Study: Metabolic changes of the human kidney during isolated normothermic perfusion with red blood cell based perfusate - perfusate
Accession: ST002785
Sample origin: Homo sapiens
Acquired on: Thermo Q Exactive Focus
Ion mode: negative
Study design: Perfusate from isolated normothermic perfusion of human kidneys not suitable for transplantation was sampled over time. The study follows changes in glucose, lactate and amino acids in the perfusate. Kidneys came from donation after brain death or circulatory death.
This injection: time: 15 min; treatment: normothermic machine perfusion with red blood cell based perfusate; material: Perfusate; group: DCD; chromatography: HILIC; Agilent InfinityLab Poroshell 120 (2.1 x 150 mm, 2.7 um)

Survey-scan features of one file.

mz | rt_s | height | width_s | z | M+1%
166.914 | 19 | 5.9e4 | 2 | - | -
179.035 | 19 | 5.8e4 | 2 | - | -
142.925 | 19 | 5.6e4 | 7 | - | -
662.518 | 19 | 5.6e4 | 1 | - | -
150.056 | 19 | 5.3e4 | 2 | - | -
263.818 | 19 | 4.9e4 | 2 | - | -
457.671 | 19 | 4.6e4 | 2 | - | -
168.066 | 19 | 4.1e4 | 4 | - | -
319.776 | 19 | 2.8e5 | 3 | - | -
338.761 | 19 | 2.7e5 | 5 | 1 | 33
215.846 | 19 | 2.6e5 | 4 | - | -
108.423 | 19 | 2.6e5 | 2 | - | -
438.686 | 19 | 2.4e5 | 3 | 1 | 41
600.552 | 19 | 2.2e5 | 1 | 1 | 40
259.819 | 19 | 2.1e5 | 2 | - | -
497.632 | 19 | 2.1e5 | 2 | 1 | 53
334.745 | 19 | 2.1e5 | 4 | 1 | 29
219.175 | 19 | 1.9e5 | 10 | 1 | 20
200.904 | 19 | 1.6e5 | 3 | - | -
415.696 | 19 | 1.5e5 | 2 | - | -
697.482 | 19 | 1.5e5 | 1 | 1 | 59
259.864 | 19 | 1.4e5 | 2 | - | -
200.851 | 19 | 1.3e5 | 2 | - | -
800.398 | 19 | 1.2e5 | 1 | - | -
257.846 | 19 | 1.2e5 | 6 | - | -
312.790 | 19 | 1.2e5 | 2 | - | -
138.890 | 19 | 1.1e5 | 6 | - | -
125.900 | 19 | 1.1e5 | 3 | - | -
412.715 | 19 | 1.0e5 | 2 | - | -
238.913 | 19 | 1.0e5 | 11 | - | -
238.815 | 19 | 9.9e4 | 4 | - | -
261.860 | 19 | 9.8e4 | 2 | - | -
460.669 | 19 | 9.6e4 | 3 | - | -
614.559 | 19 | 9.2e4 | 1 | 1 | 56
141.924 | 19 | 7.6e4 | 1 | - | -
233.825 | 19 | 7.6e4 | 3 | - | -
459.669 | 19 | 7.4e4 | 3 | - | -
456.671 | 19 | 6.9e4 | 2 | - | -
597.557 | 19 | 6.7e4 | 2 | - | -
197.856 | 19 | 6.6e4 | 3 | - | -
258.864 | 19 | 6.4e4 | 8 | - | -
436.691 | 19 | 6.3e4 | 1 | - | -
442.700 | 19 | 6.3e4 | 2 | - | -
560.594 | 19 | 5.9e4 | 1 | 1 | 47
297.781 | 19 | 5.5e4 | 2 | - | -
598.557 | 19 | 5.5e4 | 2 | - | -
186.925 | 19 | 5.4e4 | 2 | - | -
209.130 | 19 | 5.2e4 | 12 | - | -
225.854 | 19 | 5.0e4 | 1 | - | -
239.060 | 19 | 5.0e4 | 2 | - | -
512.640 | 19 | 4.7e4 | 2 | - | -
542.626 | 19 | 4.6e4 | 3 | - | -
100.926 | 19 | 4.6e4 | 4 | - | -
559.595 | 19 | 4.5e4 | 2 | - | -
315.770 | 19 | 4.2e4 | 3 | - | -
556.597 | 19 | 4.1e4 | 2 | - | -
585.853 | 19 | 4.1e4 | 3 | - | -
179.071 | 19 | 3.8e4 | 3 | - | -
638.535 | 19 | 3.7e4 | 3 | - | -
187.097 | 19 | 3.5e4 | 4 | - | -
144.045 | 19 | 3.4e4 | 3 | - | -
127.076 | 19 | 3.1e4 | 3 | - | -
161.108 | 20 | 1.5e5 | 71 | - | -
189.140 | 20 | 1.3e5 | 73 | - | -
198.931 | 20 | 1.2e5 | 4 | - | -
148.096 | 20 | 9.6e4 | 72 | - | -
147.946 | 20 | 9.3e4 | 5 | - | -
235.120 | 20 | 7.9e4 | 71 | - | -
538.612 | 20 | 7.5e4 | 4 | - | -
392.762 | 20 | 6.3e4 | 6 | - | -
187.051 | 20 | 6.3e4 | 32 | - | -
315.254 | 20 | 5.5e4 | 3 | - | -
201.849 | 20 | 4.5e4 | 3 | - | -
413.702 | 20 | 3.4e4 | 2 | - | -
210.088 | 20 | 1.6e5 | 71 | - | -
138.910 | 20 | 8.6e4 | 8 | - | -
396.754 | 20 | 6.1e4 | 5 | - | -
127.897 | 20 | 4.5e4 | 3 | - | -
195.114 | 20 | 3.9e4 | 11 | - | -
149.944 | 20 | 3.6e4 | 7 | - | -
194.093 | 20 | 5.7e4 | 73 | - | -
254.852 | 21 | 4.9e4 | 7 | - | -
420.753 | 21 | 4.6e4 | 5 | - | -
216.940 | 21 | 3.2e4 | 5 | - | -
116.893 | 22 | 9.2e4 | 4 | - | -
159.075 | 22 | 7.1e4 | 75 | - | -
122.024 | 22 | 4.7e4 | 2 | - | -
134.080 | 22 | 3.9e4 | 67 | - | -
112.002 | 22 | 3.7e4 | 13 | - | -
357.864 | 22 | 3.2e4 | 5 | - | -
395.756 | 22 | 1.5e5 | 6 | - | -
152.035 | 23 | 1.6e5 | 26 | - | -
416.815 | 23 | 6.7e4 | 8 | 1 | 43
180.078 | 23 | 5.4e4 | 71 | - | -
293.836 | 23 | 4.0e4 | 9 | - | -
161.935 | 23 | 1.5e5 | 10 | - | -
156.921 | 24 | 1.4e5 | 13 | - | -
96.986 | 24 | 6.7e4 | 3 | - | -
174.887 | 24 | 4.5e4 | 20 | - | -
162.934 | 24 | 3.2e4 | 8 | - | -
292.836 | 24 | 2.1e5 | 11 | - | -
137.072 | 24 | 6.2e4 | 71 | - | -
162.931 | 24 | 5.2e4 | 12 | - | -
215.074 | 24 | 3.5e4 | 41 | - | -
336.795 | 24 | 5.1e4 | 16 | - | -
317.890 | 25 | 3.6e4 | 18 | - | -
338.795 | 26 | 1.0e5 | 17 | - | -
337.796 | 26 | 9.2e4 | 16 | - | -
334.797 | 26 | 8.2e4 | 20 | 1 | 24
339.796 | 26 | 7.2e4 | 17 | - | -
342.798 | 26 | 6.2e4 | 15 | - | -
163.008 | 26 | 3.8e4 | 43 | - | -
158.956 | 26 | 9.1e4 | 73 | - | -
96.986 | 26 | 7.8e4 | 3 | - | -
394.867 | 26 | 6.9e4 | 18 | 1 | 33
221.874 | 26 | 5.7e4 | 16 | - | -
116.963 | 27 | 4.3e4 | 5 | - | -
85.029 | 27 | 5.0e4 | 69 | - | -
316.890 | 28 | 1.4e5 | 18 | - | -
340.796 | 28 | 1.4e5 | 18 | - | -
96.977 | 28 | 5.0e4 | 68 | - | -
315.893 | 28 | 4.6e4 | 13 | - | -
223.872 | 28 | 4.0e4 | 14 | - | -
264.944 | 28 | 3.6e4 | 24 | - | -
151.043 | 28 | 4.0e4 | 59 | - | -
116.895 | 28 | 3.3e4 | 8 | - | -
196.853 | 29 | 6.3e4 | 47 | - | -
156.998 | 29 | 1.3e5 | 83 | - | -
192.078 | 30 | 4.7e4 | 68 | - | -
125.900 | 30 | 3.8e4 | 12 | - | -
87.045 | 30 | 2.3e5 | 46 | - | -
95.980 | 31 | 8.5e4 | 72 | - | -
194.856 | 32 | 6.2e4 | 46 | - | -
213.074 | 32 | 3.1e4 | 4 | - | -
242.873 | 32 | 5.8e4 | 32 | - | -
244.897 | 32 | 4.9e4 | 23 | - | -
237.871 | 33 | 9.2e4 | 39 | - | -
236.870 | 33 | 5.4e4 | 40 | - | -
143.916 | 33 | 5.1e4 | 48 | - | -
123.989 | 33 | 4.7e4 | 69 | - | -
240.871 | 34 | 1.4e5 | 41 | - | -
238.870 | 34 | 1.1e5 | 34 | - | -
234.872 | 34 | 8.3e4 | 37 | - | -
76.970 | 34 | 6.2e4 | 73 | - | -
245.895 | 35 | 1.8e5 | 60 | - | -
196.910 | 35 | 3.6e4 | 59 | - | -
156.005 | 35 | 8.2e4 | 72 | - | -
160.061 | 35 | 3.1e4 | 66 | - | -
162.982 | 36 | 5.1e4 | 68 | - | -
157.006 | 36 | 5.1e4 | 70 | - | -
239.871 | 37 | 5.4e4 | 41 | - | -
192.911 | 38 | 1.3e5 | 64 | - | -
83.033 | 38 | 9.7e4 | 72 | - | -
125.900 | 40 | 3.3e4 | 5 | - | -
142.996 | 42 | 3.1e4 | 64 | - | -
196.903 | 42 | 1.0e5 | 61 | - | -
272.883 | 44 | 4.6e4 | 43 | - | -
125.900 | 46 | 3.9e4 | 12 | - | -
371.055 | 49 | 3.9e4 | 47 | - | -
172.958 | 52 | 2.6e5 | 83 | - | -
100.985 | 52 | 5.6e4 | 62 | - | -
134.973 | 53 | 9.3e4 | 62 | - | -
178.963 | 53 | 3.2e4 | 57 | - | -
198.954 | 54 | 3.5e4 | 60 | - | -
276.931 | 56 | 4.8e4 | 58 | - | -
157.976 | 56 | 3.7e4 | 51 | - | -
101.981 | 59 | 5.9e4 | 62 | - | -
433.141 | 62 | 4.3e4 | 4 | - | -
214.047 | 63 | 4.0e4 | 55 | - | -
217.878 | 64 | 3.5e4 | 47 | - | -
176.983 | 65 | 1.3e5 | 66 | - | -
273.080 | 66 | 1.0e5 | 4 | 1 | 15
204.981 | 66 | 7.1e4 | 4 | - | -
203.002 | 66 | 7.0e4 | 5 | - | -
337.205 | 66 | 6.0e4 | 3 | - | -
230.997 | 66 | 5.3e4 | 4 | - | -
197.020 | 66 | 4.2e4 | 6 | - | -
222.077 | 66 | 3.7e4 | 4 | - | -
309.174 | 67 | 2.2e5 | 4 | 1 | 19
190.859 | 67 | 3.7e4 | 50 | - | -
188.986 | 68 | 2.7e5 | 4 | 1 | 6
134.865 | 68 | 2.1e5 | 36 | - | -
136.863 | 68 | 6.7e4 | 39 | - | -
339.199 | 68 | 2.9e5 | 5 | 1 | 21
353.200 | 68 | 1.2e5 | 4 | 1 | 15
206.929 | 68 | 8.8e4 | 4 | - | -
96.986 | 68 | 8.4e4 | 45 | - | -
208.926 | 68 | 5.7e4 | 5 | - | -
125.900 | 68 | 3.1e4 | 4 | - | -
183.005 | 69 | 7.6e4 | 3 | - | -
397.226 | 69 | 4.9e4 | 4 | - | -
297.153 | 70 | 1.9e5 | 4 | 1 | 17
182.009 | 70 | 1.7e5 | 4 | - | -
367.158 | 70 | 1.4e5 | 3 | 1 | 23
250.145 | 70 | 6.7e4 | 25 | - | -
172.025 | 71 | 7.2e4 | 3 | - | -
369.174 | 72 | 1.2e5 | 5 | 1 | 20
397.205 | 72 | 4.8e4 | 3 | - | -
178.880 | 73 | 8.6e4 | 3 | - | -
179.918 | 73 | 8.4e4 | 4 | - | -
146.908 | 73 | 5.7e4 | 4 | - | -
295.097 | 73 | 4.6e4 | 4 | - | -
181.917 | 73 | 3.7e4 | 4 | - | -
180.879 | 73 | 3.5e4 | 3 | - | -
695.310 | 74 | 2.4e5 | 17 | 1 | 37
218.876 | 74 | 5.3e4 | 52 | - | -
238.077 | 75 | 2.7e5 | 5 | 2 | 22
91.022 | 75 | 1.2e5 | 2 | - | -
371.120 | 75 | 1.0e5 | 8 | - | -
433.084 | 75 | 6.1e4 | 15 | 1 | 24
167.044 | 76 | 4.7e4 | 3 | - | -
432.087 | 76 | 1.1e5 | 7 | - | -
388.155 | 77 | 4.2e4 | 5 | - | -
222.113 | 77 | 3.5e4 | 4 | - | -
233.155 | 77 | 1.6e5 | 26 | - | -
257.939 | 77 | 9.5e4 | 66 | - | -
357.068 | 77 | 8.5e4 | 6 | 1 | 23
259.936 | 77 | 3.7e4 | 20 | - | -
433.103 | 77 | 3.4e4 | 5 | - | -
194.940 | 77 | 3.1e4 | 57 | - | -
91.022 | 77 | 2.9e5 | 8 | - | -
445.085 | 77 | 2.4e5 | 17 | - | -
367.212 | 77 | 1.6e5 | 5 | 1 | 23
373.099 | 77 | 6.3e4 | 5 | - | -
179.056 | 77 | 5.6e4 | 16 | - | -
253.075 | 77 | 5.3e4 | 15 | - | -
376.074 | 77 | 5.0e4 | 5 | - | -
415.146 | 77 | 4.5e4 | 7 | - | -
98.967 | 77 | 4.4e4 | 66 | - | -
359.083 | 78 | 6.4e4 | 3 | - | -
239.024 | 78 | 5.9e4 | 3 | - | -
368.081 | 78 | 4.7e4 | 57 | - | -
394.333 | 78 | 3.4e4 | 10 | - | -
316.074 | 78 | 1.2e5 | 6 | - | -
194.082 | 78 | 1.1e5 | 5 | - | -
189.861 | 78 | 4.3e4 | 18 | - | -
207.103 | 79 | 1.6e5 | 3 | - | -
452.072 | 79 | 6.8e4 | 5 | 1 | 38
163.113 | 79 | 3.6e4 | 11 | - | -
360.048 | 79 | 3.3e4 | 4 | - | -
417.322 | 79 | 1.4e5 | 12 | 1 | 30
285.065 | 79 | 9.5e4 | 4 | - | -
196.025 | 79 | 3.6e4 | 3 | - | -
205.087 | 80 | 4.8e4 | 3 | - | -
389.290 | 80 | 2.7e5 | 11 | 1 | 22
299.080 | 80 | 2.5e5 | 5 | - | -
285.207 | 80 | 2.0e5 | 4 | 1 | 16
225.032 | 80 | 3.7e4 | 9 | - | -
300.080 | 80 | 3.4e4 | 3 | - | -
197.118 | 80 | 3.2e4 | 5 | - | -
212.002 | 80 | 1.0e5 | 3 | - | -
152.986 | 80 | 6.6e4 | 3 | - | -
116.010 | 80 | 6.3e4 | 71 | - | -
141.011 | 81 | 2.2e5 | 10 | - | -
143.008 | 81 | 6.5e4 | 10 | - | -
179.071 | 81 | 4.3e4 | 9 | - | -
378.053 | 82 | 5.4e4 | 4 | - | -
153.103 | 82 | 2.4e5 | 9 | 1 | 12
213.124 | 82 | 1.4e5 | 9 | - | -
225.561 | 82 | 3.2e4 | 3 | - | -
221.104 | 83 | 2.2e5 | 72 | - | -
225.069 | 83 | 1.8e5 | 7 | - | -
367.158 | 83 | 5.9e4 | 11 | - | -
206.929 | 83 | 5.7e4 | 17 | - | -
169.050 | 83 | 1.4e5 | 12 | - | -
369.174 | 83 | 5.6e4 | 9 | - | -
445.200 | 84 | 3.5e4 | 2 | - | -
96.986 | 85 | 9.0e4 | 12 | - | -
140.986 | 85 | 6.1e4 | 67 | - | -
181.917 | 85 | 3.1e4 | 7 | - | -
211.046 | 85 | 1.1e5 | 8 | - | -
226.061 | 85 | 2.1e5 | 7 | 1 | 18
172.025 | 85 | 4.5e4 | 9 | - | -
330.252 | 86 | 3.9e4 | 4 | - | -
191.108 | 87 | 4.5e4 | 38 | - | -
267.054 | 87 | 7.9e4 | 18 | - | -
126.905 | 87 | 6.8e4 | 22 | - | -
225.571 | 87 | 4.8e4 | 6 | - | -
367.358 | 87 | 4.0e4 | 11 | - | -
399.220 | 87 | 3.9e4 | 3 | - | -
337.311 | 88 | 1.2e5 | 6 | 1 | 35
207.102 | 88 | 9.5e4 | 8 | - | -
446.085 | 88 | 9.2e4 | 16 | - | -
359.083 | 88 | 6.8e4 | 4 | - | -
167.044 | 88 | 6.1e4 | 7 | - | -
243.053 | 88 | 5.5e4 | 4 | - | -
445.139 | 88 | 5.0e4 | 8 | - | -
151.006 | 88 | 4.9e4 | 6 | - | -
300.081 | 88 | 4.2e4 | 3 | - | -
91.022 | 88 | 2.6e5 | 7 | - | -
375.221 | 88 | 2.4e5 | 3 | - | -
188.986 | 88 | 2.1e5 | 17 | - | -
246.075 | 88 | 1.1e5 | 2 | - | -
181.036 | 88 | 1.1e5 | 6 | - | -
242.038 | 88 | 1.0e5 | 6 | - | -
411.384 | 88 | 1.0e5 | 4 | - | -
239.024 | 88 | 1.0e5 | 11 | - | -
365.267 | 88 | 9.5e4 | 5 | - | -
363.251 | 88 | 8.6e4 | 3 | - | -
203.002 | 88 | 6.1e4 | 13 | - | -
463.095 | 88 | 5.9e4 | 4 | - | -
117.919 | 88 | 5.3e4 | 5 | - | -
433.102 | 88 | 5.3e4 | 5 | - | -
376.073 | 88 | 5.2e4 | 4 | - | -
524.112 | 88 | 4.9e4 | 6 | - | -
205.087 | 88 | 4.6e4 | 3 | - | -
395.390 | 88 | 4.3e4 | 7 | - | -
304.034 | 88 | 4.0e4 | 3 | - | -
309.280 | 88 | 2.7e5 | 5 | 1 | 22
389.076 | 88 | 2.5e5 | 5 | 1 | 41
359.047 | 88 | 1.9e5 | 6 | - | -
212.002 | 88 | 1.5e5 | 4 | - | -
329.269 | 88 | 1.5e5 | 4 | - | -
329.248 | 88 | 1.5e5 | 6 | - | -
295.264 | 88 | 1.3e5 | 4 | - | -
169.834 | 88 | 1.2e5 | 62 | - | -
242.056 | 88 | 1.1e5 | 7 | - | -
343.266 | 88 | 1.1e5 | 3 | - | -
361.235 | 88 | 9.5e4 | 3 | - | -
431.032 | 88 | 9.1e4 | 5 | - | -
521.083 | 88 | 8.4e4 | 7 | 1 | 52
397.368 | 88 | 8.3e4 | 3 | - | -
319.152 | 88 | 8.0e4 | 13 | - | -
211.134 | 88 | 8.0e4 | 10 | - | -
565.521 | 88 | 7.2e4 | 2 | - | -
339.254 | 88 | 7.1e4 | 3 | - | -
445.281 | 88 | 7.1e4 | 2 | - | -
450.093 | 88 | 6.3e4 | 6 | - | -
353.013 | 88 | 6.2e4 | 2 | - | -
171.831 | 88 | 6.1e4 | 62 | - | -
377.021 | 88 | 4.7e4 | 3 | - | -
270.088 | 88 | 4.7e4 | 22 | - | -
165.837 | 88 | 4.0e4 | 6 | - | -
409.368 | 88 | 3.4e4 | 2 | - | -
311.295 | 89 | 2.6e5 | 4 | 1 | 24
307.264 | 89 | 2.2e5 | 5 | 1 | 23
286.202 | 89 | 1.5e5 | 4 | - | -
151.040 | 89 | 1.5e5 | 11 | - | -
145.077 | 89 | 1.3e5 | 72 | - | -
301.060 | 89 | 1.3e5 | 5 | - | -
167.837 | 89 | 1.3e5 | 62 | - | -
449.312 | 89 | 1.1e5 | 2 | - | -
454.051 | 89 | 1.1e5 | 3 | - | -
125.061 | 89 | 1.0e5 | 10 | - | -
314.990 | 89 | 1.0e5 | 3 | - | -
207.139 | 89 | 9.8e4 | 13 | - | -
563.504 | 89 | 8.8e4 | 2 | - | -
449.043 | 89 | 8.6e4 | 4 | - | -
119.947 | 89 | 8.6e4 | 50 | - | -
341.250 | 89 | 8.2e4 | 3 | - | -
324.052 | 89 | 7.6e4 | 24 | - | -
357.937 | 89 | 7.5e4 | 5 | - | -
297.280 | 89 | 7.5e4 | 4 | - | -
131.061 | 89 | 6.3e4 | 22 | - | -
141.056 | 89 | 6.0e4 | 3 | - | -
331.264 | 89 | 6.0e4 | 6 | - | -
287.044 | 89 | 4.8e4 | 3 | - | -
317.072 | 89 | 4.5e4 | 4 | - | -
437.363 | 89 | 3.8e4 | 6 | - | -
154.947 | 89 | 3.7e4 | 70 | - | -
505.051 | 89 | 3.6e4 | 3 | - | -
260.023 | 89 | 2.5e5 | 3 | - | -
387.097 | 89 | 2.1e5 | 7 | 1 | 27
380.032 | 89 | 2.0e5 | 3 | 1 | 25
341.269 | 89 | 1.8e5 | 3 | - | -
318.228 | 89 | 1.7e5 | 3 | - | -
539.504 | 89 | 1.2e5 | 2 | - | -
537.489 | 89 | 1.1e5 | 2 | - | -
146.025 | 89 | 1.0e5 | 72 | - | -
216.880 | 89 | 1.0e5 | 48 | - | -
243.036 | 89 | 1.0e5 | 9 | - | -
119.061 | 89 | 9.8e4 | 73 | - | -
325.238 | 89 | 8.0e4 | 4 | - | -
355.158 | 89 | 7.9e4 | 1 | - | -
175.124 | 89 | 7.8e4 | 71 | - | -
144.045 | 89 | 7.7e4 | 5 | - | -
285.029 | 89 | 5.9e4 | 7 | - | -
441.395 | 89 | 5.4e4 | 3 | - | -
301.238 | 89 | 2.4e5 | 3 | - | -
375.024 | 89 | 2.1e5 | 4 | 1 | 33
337.236 | 89 | 2.1e5 | 3 | - | -
511.474 | 89 | 1.7e5 | 2 | - | -
421.281 | 89 | 1.6e5 | 2 | - | -
373.062 | 89 | 1.5e5 | 6 | - | -
239.202 | 89 | 1.4e5 | 2 | - | -
433.012 | 89 | 1.2e5 | 3 | - | -
538.643 | 89 | 1.1e5 | 1 | - | -
358.992 | 89 | 1.0e5 | 3 | - | -
204.981 | 89 | 8.7e4 | 19 | - | -
317.037 | 89 | 8.6e4 | 2 | - | -
507.030 | 89 | 8.4e4 | 4 | - | -
270.399 | 89 | 7.6e4 | 2 | - | -
185.996 | 89 | 6.9e4 | 4 | - | -
275.202 | 89 | 6.4e4 | 2 | - | -
197.031 | 89 | 6.3e4 | 3 | - | -
180.878 | 89 | 5.1e4 | 8 | - | -
542.318 | 89 | 5.1e4 | 1 | - | -
339.215 | 89 | 4.1e4 | 2 | - | -
317.054 | 90 | 2.4e5 | 3 | - | -
420.419 | 90 | 2.2e5 | 2 | - | -
